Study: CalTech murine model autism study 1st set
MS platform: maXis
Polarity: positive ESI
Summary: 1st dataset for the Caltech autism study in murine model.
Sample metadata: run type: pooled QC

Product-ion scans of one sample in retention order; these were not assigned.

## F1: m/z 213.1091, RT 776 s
mass/charge;Abund [%]
130.0851;26
168.9934;8
173.0799;9
197.1066;7
198.0873;23
200.1080;10
213.1114;100

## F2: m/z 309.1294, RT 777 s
mass/charge;Abund [%]
80.9482;13
163.0711;16
173.1821;14
223.8438;11
241.0003;11
242.8463;12
244.0757;11
274.0912;10
307.1560;10
309.1283;100

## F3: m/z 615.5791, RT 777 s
mass/charge;Abund [%]
190.9063;4
198.9415;3
226.9480;3
457.2729;3
565.3143;3
566.1249;3
580.5190;3
590.9877;3
611.8821;3
615.5760;100

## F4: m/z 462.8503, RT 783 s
mass/charge;Abund [%]
90.9766;36
158.9621;26
182.1372;10
190.9611;8
199.0327;10
226.9502;100
230.9943;13
293.1404;9
294.9336;15
326.8745;14

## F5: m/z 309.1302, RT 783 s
mass/charge;Abund [%]
90.9740;25
135.1107;10
145.9307;7
165.0320;7
168.0370;7
172.9860;8
184.8898;10
267.0598;7
270.9543;7
309.1317;100

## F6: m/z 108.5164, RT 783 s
mass/charge;Abund [%]
80.9404;100

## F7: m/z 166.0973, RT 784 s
mass/charge;Abund [%]
84.0813;12
120.0865;14
120.9569;12
123.0903;8
124.0874;30
144.8154;16
148.0914;10
149.0730;9
166.0986;100

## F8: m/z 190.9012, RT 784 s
mass/charge;Abund [%]
82.9430;55
87.9793;79
122.9620;50
123.9688;36
145.9720;38
147.0093;31
150.1151;43
150.9292;21
167.9713;43
190.8992;100

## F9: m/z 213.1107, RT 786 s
mass/charge;Abund [%]
96.0097;7
130.0810;33
155.0588;10
173.0900;9
195.0869;13
213.1102;100

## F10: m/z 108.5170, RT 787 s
mass/charge;Abund [%]
107.9688;100
108.0566;63
108.0811;65
108.8678;30

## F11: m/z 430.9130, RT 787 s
mass/charge;Abund [%]
80.9465;13
90.9758;27
146.9856;12
158.9636;18
226.9508;100
227.9549;12
344.9051;16
362.9410;16
363.1895;12
429.3204;12

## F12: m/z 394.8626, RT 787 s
mass/charge;Abund [%]
82.9432;11
90.9775;42
158.9659;59
184.8858;11
226.9491;100
257.9066;11
260.1866;12
313.1689;13
326.9797;14
379.3060;12

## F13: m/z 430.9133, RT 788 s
mass/charge;Abund [%]
82.9442;17
90.9765;51
150.1015;13
158.9628;67
162.9979;11
226.9512;100
383.9322;13
389.1161;18
428.3036;20
429.3146;15

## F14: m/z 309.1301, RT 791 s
mass/charge;Abund [%]
80.9475;20
90.9728;14
151.0465;10
167.0713;10
226.9443;11
226.9673;19
242.8474;18
267.0608;10
307.1274;12
309.1266;100

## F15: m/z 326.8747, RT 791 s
mass/charge;Abund [%]
80.9488;11
90.9761;100
158.9277;10
158.9628;83
210.0910;10
216.9193;11
243.8788;20
261.8943;25
279.8964;17
281.9125;11

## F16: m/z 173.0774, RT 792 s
mass/charge;Abund [%]
172.0727;12
172.0951;12
173.0773;100
173.1170;9

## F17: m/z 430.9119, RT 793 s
mass/charge;Abund [%]
90.9766;32
158.9655;44
184.8919;15
208.0674;15
226.9527;100
257.0214;14
294.9442;19
429.2507;16
429.2831;30
429.3181;23

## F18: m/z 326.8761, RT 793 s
mass/charge;Abund [%]
87.9788;26
90.9758;63
158.9632;100
190.9004;28
243.8722;17
245.8803;25
246.9063;17
261.8938;80
279.9092;23
325.1989;16

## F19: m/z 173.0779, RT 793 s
mass/charge;Abund [%]
90.9745;7
130.0556;12
131.0638;3
133.9322;5
149.0706;5
156.0814;4
173.0773;100

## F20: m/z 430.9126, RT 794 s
mass/charge;Abund [%]
80.9479;12
90.9751;19
124.0466;10
158.9655;43
226.9499;100
227.9560;9
308.2028;9
362.9251;12
371.1730;18
428.9999;9

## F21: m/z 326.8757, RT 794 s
mass/charge;Abund [%]
90.9766;100
116.9770;12
158.9372;9
158.9637;86
216.9262;11
233.8966;9
240.1251;9
261.8928;37
263.8952;26
279.9035;16

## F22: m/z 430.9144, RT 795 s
mass/charge;Abund [%]
90.9757;47
147.0067;13
158.9645;74
191.0139;15
218.9153;15
226.9504;100
297.9764;15
362.9205;22
429.0264;15
429.2806;27

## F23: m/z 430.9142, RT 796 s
mass/charge;Abund [%]
90.9762;18
123.0809;7
134.9890;7
158.9619;12
158.9780;8
212.0761;8
226.9503;100
293.1294;9
428.3045;13
429.3170;7

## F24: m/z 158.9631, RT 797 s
mass/charge;Abund [%]
90.9493;5
90.9769;100
132.9906;4

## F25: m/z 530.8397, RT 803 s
mass/charge;Abund [%]
90.9746;17
158.9623;46
162.9994;17
191.8994;9
193.0474;8
226.9496;100
242.8522;8
285.8167;8
448.9954;14
488.6853;9

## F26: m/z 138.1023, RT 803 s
mass/charge;Abund [%]
80.9506;6
96.0683;8
97.0773;7
98.0763;9
98.0948;12
121.0759;9
138.0992;100

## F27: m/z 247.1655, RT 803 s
mass/charge;Abund [%]
82.0674;12
83.0607;11
124.0852;100
135.9697;12
162.9075;11
165.1133;11
166.1191;10
179.0144;10
206.1117;10
235.8954;12

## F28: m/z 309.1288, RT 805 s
mass/charge;Abund [%]
106.9514;13
107.9485;8
107.9679;10
140.9715;19
184.8908;7
240.9836;11
241.0263;7
268.1202;10
288.8524;7
309.1293;100

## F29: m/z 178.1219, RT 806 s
mass/charge;Abund [%]
104.9932;10
121.1030;9
133.9775;10
148.0890;9
150.0999;5
153.9332;14
178.1258;100

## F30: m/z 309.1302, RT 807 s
mass/charge;Abund [%]
90.9744;11
98.9582;13
140.9044;11
158.9668;41
167.0854;11
167.9160;12
242.1339;14
243.0721;14
288.1149;14
309.1305;100

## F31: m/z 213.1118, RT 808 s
mass/charge;Abund [%]
97.0637;5
116.0497;9
128.0508;5
130.0605;9
130.0908;6
154.0636;6
213.1134;100

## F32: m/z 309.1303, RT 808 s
mass/charge;Abund [%]
90.9777;40
101.0657;10
124.0903;14
175.0039;8
175.0286;9
184.8892;10
211.0250;12
226.9556;14
243.9978;11
309.1296;100

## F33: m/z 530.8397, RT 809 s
mass/charge;Abund [%]
90.9739;22
158.9628;54
162.9979;31
191.8995;16
216.9187;26
226.9466;100
362.9444;15
379.9221;15
386.2443;15
485.9197;17

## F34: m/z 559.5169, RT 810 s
mass/charge;Abund [%]
158.9619;5
216.9216;3
246.9600;2
324.9032;2
352.9084;2
353.9071;2
518.7372;3
557.4932;2
557.9351;3
559.5166;100

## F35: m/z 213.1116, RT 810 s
mass/charge;Abund [%]
145.0306;6
158.0714;9
172.0725;13
172.0921;6
186.0581;6
213.1119;100

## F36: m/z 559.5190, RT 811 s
mass/charge;Abund [%]
90.9767;8
158.9616;4
162.9913;2
184.8828;3
226.9539;6
300.0756;3
352.9068;3
418.0856;3
419.3129;2
559.5195;100

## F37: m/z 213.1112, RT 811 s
mass/charge;Abund [%]
130.0867;12
140.9920;10
148.9809;9
154.0428;7
174.1147;14
213.1089;100

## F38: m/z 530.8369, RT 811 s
mass/charge;Abund [%]
90.9764;65
158.9639;33
166.9888;11
172.9851;11
195.0741;12
226.9528;100
232.8416;12
294.9467;14
356.8416;14
465.0343;15

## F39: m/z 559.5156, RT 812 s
mass/charge;Abund [%]
158.9641;4
160.9867;2
216.9224;2
226.9501;11
285.9722;2
352.8889;3
388.9391;2
420.7855;2
557.3917;4
559.5170;100

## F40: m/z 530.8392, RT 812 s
mass/charge;Abund [%]
80.9480;9
90.9790;12
158.9556;10
163.0002;15
184.9824;9
226.9525;100
324.8240;10
329.7339;12
401.1762;11
528.5110;10

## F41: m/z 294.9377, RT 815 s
mass/charge;Abund [%]
90.9761;95
158.9646;100
218.0716;7
226.9158;8
226.9500;100
227.9579;14
247.9659;16
254.1001;8
293.1661;11
293.2071;15

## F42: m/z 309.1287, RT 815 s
mass/charge;Abund [%]
121.0278;10
158.9631;10
162.9927;8
167.0373;8
174.0117;12
175.0334;8
242.8986;9
243.9355;10
257.0881;9
309.1308;100

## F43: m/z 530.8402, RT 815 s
mass/charge;Abund [%]
80.9459;7
90.9752;20
158.9626;22
226.9507;100
231.0627;8
320.0088;8
379.8182;11
462.8753;7
464.0864;7
464.9124;8

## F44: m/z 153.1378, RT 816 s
mass/charge;Abund [%]
109.0740;3
111.0192;4
124.0846;3
129.0128;7
138.0779;5
153.1358;100

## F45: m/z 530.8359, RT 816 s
mass/charge;Abund [%]
90.9774;20
144.9927;14
158.9647;40
184.8895;15
191.0602;13
226.9505;100
294.9419;18
295.0923;10
306.9051;10
326.9567;11

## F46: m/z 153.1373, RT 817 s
mass/charge;Abund [%]
84.0544;5
94.0671;6
98.0627;5
98.0835;4
136.0488;5
153.1359;100

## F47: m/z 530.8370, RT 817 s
mass/charge;Abund [%]
90.9748;15
123.0503;6
158.9653;15
162.9983;11
226.9496;100
227.9526;8
298.9781;10
362.9230;7
443.3166;7
449.9912;6

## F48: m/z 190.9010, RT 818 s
mass/charge;Abund [%]
104.0010;39
105.0073;29
107.0581;31
122.0872;31
125.0746;59
149.0692;24
150.0666;25
150.1000;42
172.0897;73
190.9003;100

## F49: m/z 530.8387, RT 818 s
mass/charge;Abund [%]
90.9785;42
104.0098;12
158.9611;100
184.8913;17
185.9879;12
226.9510;79
309.8228;14
360.1524;17
362.9254;13
427.2591;11

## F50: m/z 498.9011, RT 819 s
mass/charge;Abund [%]
90.9744;17
158.9643;61
162.9973;13
172.9182;16
216.9271;15
225.9773;16
226.9491;100
227.9548;14
320.9865;12
362.9304;38

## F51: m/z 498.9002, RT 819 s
mass/charge;Abund [%]
90.9771;18
101.0682;12
158.9667;39
226.9499;100
294.9318;17
330.8841;14
362.9218;20
407.1308;17
430.9143;23
432.8168;12

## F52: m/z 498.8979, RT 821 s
mass/charge;Abund [%]
90.9551;18
90.9765;29
158.9633;58
202.9147;12
211.0604;17
226.9495;100
298.9745;24
307.3020;14
362.9228;21
433.1373;13

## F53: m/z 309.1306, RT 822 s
mass/charge;Abund [%]
82.9468;8
100.0484;10
218.8914;7
226.9509;7
228.8771;9
242.8567;10
242.8929;8
253.0995;10
307.1499;10
309.1310;100

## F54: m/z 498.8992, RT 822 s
mass/charge;Abund [%]
90.9724;22
158.9623;73
162.9942;16
184.8817;17
226.9500;100
227.9480;12
328.9927;12
362.9210;16
456.1302;11
496.3073;19

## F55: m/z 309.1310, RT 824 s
mass/charge;Abund [%]
82.9458;7
90.9779;23
163.0003;7
170.0336;7
179.0683;7
184.8902;8
201.1659;8
210.0894;8
307.1875;11
309.1331;100

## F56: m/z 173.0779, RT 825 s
mass/charge;Abund [%]
115.0479;6
130.0643;14
131.0802;10
173.0775;100

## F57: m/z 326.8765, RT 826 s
mass/charge;Abund [%]
90.8819;7
90.9758;100
115.9668;6
158.9642;98
190.9713;6
233.9022;8
235.8955;10
242.0790;7
261.9020;11
263.8878;16

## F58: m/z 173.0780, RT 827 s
mass/charge;Abund [%]
90.9739;6
130.0622;17
131.0872;7
171.0982;5
173.0777;100

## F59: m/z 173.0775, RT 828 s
mass/charge;Abund [%]
130.0428;13
132.0741;8
148.0849;4
155.0551;8
173.0771;100

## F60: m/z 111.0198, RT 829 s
mass/charge;Abund [%]
88.0044;100
97.0133;46
100.0135;26
106.0121;84
107.0129;19
108.0102;9

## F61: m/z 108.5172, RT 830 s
mass/charge;Abund [%]
107.9648;76
108.0543;54
108.0798;100
108.5166;67

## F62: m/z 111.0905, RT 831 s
mass/charge;Abund [%]
79.0017;13
88.0050;14
97.0095;45
97.0599;13
106.0156;11
107.0118;11
109.0161;23
111.0920;100

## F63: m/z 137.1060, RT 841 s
mass/charge;Abund [%]
93.0694;5
109.0584;9
117.9587;9
123.0773;6
137.1064;100

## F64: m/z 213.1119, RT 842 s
mass/charge;Abund [%]
130.0875;5
185.0849;5
187.0673;5
213.1105;100

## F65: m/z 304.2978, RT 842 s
mass/charge;Abund [%]
80.9475;9
104.0063;9
118.9663;9
167.0076;9
168.0368;19
212.2345;47
238.9005;10
258.0059;13
281.0406;9
304.2948;100

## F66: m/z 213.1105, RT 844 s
mass/charge;Abund [%]
113.9001;11
172.1075;6
173.0789;6
213.1100;100

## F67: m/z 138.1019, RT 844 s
mass/charge;Abund [%]
122.0824;9
123.0679;12
138.1005;100

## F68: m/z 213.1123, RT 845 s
mass/charge;Abund [%]
83.0844;4
130.0854;7
132.0635;4
145.0428;6
152.0916;6
170.1934;6
174.1013;3
194.0727;4
213.1112;100

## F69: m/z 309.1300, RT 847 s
mass/charge;Abund [%]
104.9915;6
132.0565;9
148.1134;8
222.9740;6
226.9429;10
240.8485;6
240.8786;12
268.2897;10
270.1012;7
309.1310;100

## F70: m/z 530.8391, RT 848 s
mass/charge;Abund [%]
82.9469;7
90.9735;8
134.9980;10
158.9631;32
190.9026;7
226.9497;100
248.0134;7
294.9353;15
362.9201;8
472.9933;7

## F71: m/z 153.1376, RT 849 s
mass/charge;Abund [%]
111.0916;5
125.0951;3
137.0933;3
153.1373;100

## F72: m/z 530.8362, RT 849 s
mass/charge;Abund [%]
82.9466;11
90.9745;11
158.9640;36
226.9482;100
255.0706;10
287.1790;13
336.0771;12
364.9414;10
404.9193;13
529.3041;10

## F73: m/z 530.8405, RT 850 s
mass/charge;Abund [%]
90.9760;13
158.9632;35
188.0935;8
190.0212;8
226.9504;100
238.9473;8
243.9462;8
312.8432;7
362.9248;11
448.9302;10

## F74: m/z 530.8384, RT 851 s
mass/charge;Abund [%]
90.9766;36
158.9647;45
226.9088;10
226.9482;100
270.0424;8
298.9559;7
302.9841;8
326.0030;8
352.8147;9
362.9275;9

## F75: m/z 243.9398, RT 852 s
mass/charge;Abund [%]
90.9773;9
107.9654;32
117.9795;8
118.9669;8
144.0741;10
175.9430;9
184.8831;19
190.1281;12
199.0018;11
242.2839;100

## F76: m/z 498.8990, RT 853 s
mass/charge;Abund [%]
80.9488;16
90.9759;46
109.9959;16
158.9641;54
226.9498;100
267.0615;9
294.9386;18
329.0607;10
361.0020;12
457.2771;13

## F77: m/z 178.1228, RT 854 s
mass/charge;Abund [%]
91.0517;6
107.9634;5
119.0499;25
123.0559;4
138.0879;4
151.1004;8
163.9779;5
178.1236;100

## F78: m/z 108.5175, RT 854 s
mass/charge;Abund [%]
107.9570;16
108.0814;100

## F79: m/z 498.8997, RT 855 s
mass/charge;Abund [%]
90.9764;73
158.9622;79
184.8808;15
226.9514;100
227.9544;27
362.8467;15
362.9149;29
363.9254;22
430.9123;25
497.2991;15

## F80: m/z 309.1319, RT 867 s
mass/charge;Abund [%]
90.9747;29
130.0473;9
211.0445;10
225.0442;16
239.1227;9
242.9299;9
243.9900;10
307.1276;9
307.2622;9
309.1278;100

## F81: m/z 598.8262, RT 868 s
mass/charge;Abund [%]
158.9606;41
164.9308;14
212.0390;10
218.9190;10
226.9512;100
270.9798;16
362.9277;32
408.9571;15
430.9180;23
596.3873;21

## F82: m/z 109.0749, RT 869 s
mass/charge;Abund [%]
108.0795;12
109.0753;100

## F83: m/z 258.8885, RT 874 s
mass/charge;Abund [%]
90.9758;100
115.0507;9
160.1131;7
172.1026;13
173.0952;10
174.0510;11
190.8948;9
218.1564;9
257.1288;16
257.1701;14

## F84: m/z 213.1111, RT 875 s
mass/charge;Abund [%]
99.9040;8
130.0611;3
130.0846;15
131.0870;4
160.0814;3
173.0034;3
173.0904;3
196.0916;2
198.0912;4
213.1111;100

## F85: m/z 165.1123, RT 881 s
mass/charge;Abund [%]
107.0602;23
121.0717;10
123.0858;11
124.0830;29
124.1127;13
125.0830;18
147.0902;9
148.0835;17
149.0702;11
165.1154;100

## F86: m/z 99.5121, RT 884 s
mass/charge;Abund [%]
78.9975;6
87.0039;5
88.0043;46
89.0023;11
91.0082;3
93.0014;3
97.0094;100
98.0054;16

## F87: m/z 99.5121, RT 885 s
mass/charge;Abund [%]
74.9389;6
78.9985;10
87.0052;8
88.0044;52
89.0049;5
94.9449;2
96.0053;3
96.9459;3
97.0091;100
98.0066;17

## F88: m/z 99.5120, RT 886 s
mass/charge;Abund [%]
87.0051;6
87.9358;4
88.0040;38
88.0221;8
89.0016;9
90.9467;3
92.9477;5
96.0069;4
97.0096;100
98.0068;30

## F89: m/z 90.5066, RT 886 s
mass/charge;Abund [%]
79.0184;24
85.0060;2
87.0026;12
88.0051;100
88.0237;35
88.9989;12

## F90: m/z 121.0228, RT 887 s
mass/charge;Abund [%]
78.9296;100
98.0056;44
106.0149;57
109.0182;100
110.0053;47
111.0202;79
112.9697;91
114.9805;49
118.0184;86
118.9670;57

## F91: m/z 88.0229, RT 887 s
mass/charge;Abund [%]
74.9385;100
74.9867;79
78.9998;88
84.9941;83
86.0672;48

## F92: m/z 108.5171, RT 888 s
mass/charge;Abund [%]
77.0059;3
77.9981;3
86.0086;12
87.0048;30
89.0112;3
95.0108;6
96.0097;16
97.0092;5
98.0130;100
100.0085;6

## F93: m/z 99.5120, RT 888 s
mass/charge;Abund [%]
78.9993;7
87.0044;11
88.0043;53
89.0008;6
90.9473;2
96.0094;9
97.0091;100
98.0064;19

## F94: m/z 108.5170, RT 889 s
mass/charge;Abund [%]
77.0015;7
77.9984;11
86.0059;27
87.0043;100
90.9477;10
95.0107;29
96.0095;51
97.0092;8
98.0136;82
98.9507;9

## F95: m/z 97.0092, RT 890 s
mass/charge;Abund [%]
81.9976;8
86.0071;59
87.0035;100
88.0035;20
92.0015;11
94.0132;23
95.0087;11
97.0106;31

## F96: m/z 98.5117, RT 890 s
mass/charge;Abund [%]
77.9987;9
86.0069;12
87.0042;100
88.0038;13
90.9489;4
95.0100;6
96.0089;69
97.0093;28

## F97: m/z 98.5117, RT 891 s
mass/charge;Abund [%]
77.9983;11
82.9973;2
86.0065;4
87.0037;100
88.0038;4
90.9468;5
95.0123;4
96.0088;82
97.0086;12

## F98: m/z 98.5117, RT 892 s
mass/charge;Abund [%]
77.9989;10
86.0052;4
87.0039;100
88.0039;2
90.9469;4
95.0103;5
96.0088;66
97.0094;5

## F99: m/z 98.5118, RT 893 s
mass/charge;Abund [%]
77.9988;6
86.0037;3
87.0040;100
88.0059;2
90.9480;3
95.0110;2
96.0092;61
97.0090;4

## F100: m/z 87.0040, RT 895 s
mass/charge;Abund [%]
78.0044;15
87.0037;100
